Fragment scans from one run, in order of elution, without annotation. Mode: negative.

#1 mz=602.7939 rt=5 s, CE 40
- 203.0870 (100.0)
- 202.0788 (97.1)
- 201.0718 (30.2)
- 146.9663 (11.1)
- 61.9884 (10.1)

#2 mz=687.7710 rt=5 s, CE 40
- 202.0788 (100.0)
- 203.0871 (95.4)
- 201.0712 (36.5)
- 146.9659 (9.9)
- 61.9886 (7.7)
- 69.9366 (3.0)

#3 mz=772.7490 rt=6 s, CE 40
- 203.0867 (100.0)
- 202.0788 (99.4)
- 201.0716 (31.5)
- 146.9655 (6.5)
- 202.9777 (4.7)
- 61.9885 (4.2)
- 167.0952 (3.2)

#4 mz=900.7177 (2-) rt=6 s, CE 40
- 202.0788 (100.0)
- 203.0868 (99.2)
- 201.0723 (32.5)
- 61.9884 (9.1)
- 146.9665 (6.5)
- 202.9786 (3.6)
- 1738.2295 (3.5)
- 1556.7125 (3.3)
- 50.7013 (3.2)
- 51.5053 (3.1)

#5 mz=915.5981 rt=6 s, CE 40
- 202.0788 (100.0)
- 203.0871 (95.8)
- 201.0720 (30.5)
- 61.9886 (5.3)
- 146.9654 (5.0)
- 167.1839 (3.4)
- 203.0521 (3.3)
- 148.0998 (3.3)
- 59.0142 (3.1)
- 892.7761 (3.0)
- 214.9653 (3.0)

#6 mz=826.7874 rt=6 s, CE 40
- 203.0868 (100.0)
- 202.0788 (96.6)
- 201.0710 (32.9)
- 146.9663 (9.4)
- 61.9886 (8.5)
- 396.9124 (3.5)
- 61.9847 (3.0)

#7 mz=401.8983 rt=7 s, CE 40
- 203.0869 (100.0)
- 202.0788 (95.2)
- 61.9884 (41.0)
- 146.9660 (31.2)
- 201.0719 (29.0)

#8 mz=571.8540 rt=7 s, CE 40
- 202.0788 (100.0)
- 203.0872 (97.7)
- 201.0716 (36.5)
- 146.9658 (24.0)
- 61.9885 (18.0)
- 328.6501 (3.1)

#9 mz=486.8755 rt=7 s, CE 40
- 203.0867 (100.0)
- 202.0788 (91.7)
- 201.0712 (28.5)
- 61.9884 (27.1)
- 146.9659 (23.0)
- 203.0518 (3.4)

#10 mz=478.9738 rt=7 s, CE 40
- 203.0867 (100.0)
- 202.0788 (95.3)
- 201.0724 (26.8)
- 202.0556 (5.2)
- 53.9610 (3.6)
- 242.9883 (3.6)
- 478.9760 (3.6)
- 103.1073 (3.1)

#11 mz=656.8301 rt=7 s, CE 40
- 202.0788 (100.0)
- 203.0871 (89.4)
- 201.0714 (29.2)
- 61.9885 (14.0)
- 146.9661 (14.0)
- 80.1057 (3.4)
- 231.9436 (3.3)

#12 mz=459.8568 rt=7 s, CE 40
- 203.0867 (100.0)
- 202.0788 (85.3)
- 201.0708 (30.1)
- 61.9883 (15.7)
- 146.9659 (9.4)

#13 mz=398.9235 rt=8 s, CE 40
- 203.0869 (100.0)
- 202.0788 (90.5)
- 201.0712 (27.2)
- 61.9883 (14.0)
- 146.9663 (10.1)
- 203.0513 (3.3)
- 332.1313 (3.2)
- 202.9763 (3.1)

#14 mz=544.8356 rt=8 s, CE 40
- 203.0865 (100.0)
- 202.0788 (94.8)
- 201.0718 (33.8)
- 146.9665 (13.6)
- 61.9885 (12.2)
- 78.9174 (3.5)
- 330.9602 (3.2)

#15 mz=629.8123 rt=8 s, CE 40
- 202.0788 (100.0)
- 203.0869 (99.1)
- 201.0718 (28.9)
- 146.9659 (13.0)
- 61.9885 (12.7)
- 203.0317 (3.2)

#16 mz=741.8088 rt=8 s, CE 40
- 203.0869 (100.0)
- 202.0788 (92.5)
- 201.0716 (25.8)
- 146.9663 (15.6)
- 61.9884 (13.8)
- 196.2395 (3.4)
- 429.7527 (3.2)

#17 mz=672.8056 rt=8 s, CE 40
- 203.0871 (100.0)
- 202.0788 (98.5)
- 201.0717 (38.1)
- 146.9664 (10.1)
- 61.9886 (9.0)
- 123.0968 (3.6)
- 192.9165 (3.5)
- 202.0583 (3.2)
- 606.9431 (3.1)

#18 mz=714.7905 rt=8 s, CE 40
- 203.0868 (100.0)
- 202.0788 (99.7)
- 201.0717 (31.0)
- 146.9664 (6.1)
- 61.9886 (4.3)

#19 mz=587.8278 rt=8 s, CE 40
- 203.0871 (100.0)
- 202.0788 (89.4)
- 201.0714 (28.2)
- 61.9885 (4.8)
- 146.9657 (4.5)
- 202.9791 (3.2)

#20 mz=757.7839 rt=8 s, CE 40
- 202.0788 (100.0)
- 203.0870 (99.0)
- 201.0715 (30.1)
- 146.9661 (7.4)
- 61.9885 (4.8)

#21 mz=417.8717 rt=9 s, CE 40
- 203.0871 (100.0)
- 202.0788 (89.5)
- 201.0719 (32.2)
- 61.9885 (4.7)
- 146.9663 (3.7)

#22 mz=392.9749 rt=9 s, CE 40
- 203.0869 (100.0)
- 202.0788 (81.9)
- 201.0714 (33.6)
- 61.9885 (4.5)

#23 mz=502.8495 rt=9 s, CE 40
- 203.0868 (100.0)
- 202.0788 (94.8)
- 201.0711 (36.4)
- 146.9665 (6.1)
- 61.9884 (4.9)

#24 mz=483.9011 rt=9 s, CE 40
- 203.0868 (100.0)
- 202.0788 (99.3)
- 201.0715 (27.8)
- 146.9662 (5.0)
- 61.9884 (4.2)

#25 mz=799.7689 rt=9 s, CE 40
- 202.0788 (100.0)
- 203.0871 (100.0)
- 201.0719 (32.0)
- 146.9659 (6.1)
- 61.9885 (3.8)

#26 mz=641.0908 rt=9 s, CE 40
- 203.0869 (100.0)
- 202.0788 (92.5)
- 201.0713 (29.7)
- 61.9885 (4.0)

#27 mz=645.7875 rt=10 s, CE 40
- 203.0870 (100.0)
- 202.0788 (95.2)
- 201.0718 (32.8)
- 146.9664 (5.9)
- 61.9885 (4.9)

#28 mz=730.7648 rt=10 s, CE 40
- 203.0872 (100.0)
- 202.0788 (98.9)
- 201.0717 (33.8)
- 146.9665 (6.6)
- 61.9886 (4.3)
- 202.9778 (3.3)

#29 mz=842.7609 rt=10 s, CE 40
- 203.0871 (100.0)
- 202.0788 (92.9)
- 201.0716 (29.8)
- 61.9886 (5.6)
- 146.9668 (5.4)

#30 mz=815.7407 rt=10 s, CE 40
- 203.0869 (100.0)
- 202.0788 (97.7)
- 201.0718 (34.5)
- 61.9885 (4.5)
- 146.9666 (3.7)

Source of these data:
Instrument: Thermo Orbitrap Exploris 120
Sample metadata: method: QC scan range m/z 390-1050; run type: pooled QC; material: Colon; chromatography: HILIC; Atlantis Premier BEH Z-HILIC Column (2.1 × 100 mm, 1.7 μm)
Dataset: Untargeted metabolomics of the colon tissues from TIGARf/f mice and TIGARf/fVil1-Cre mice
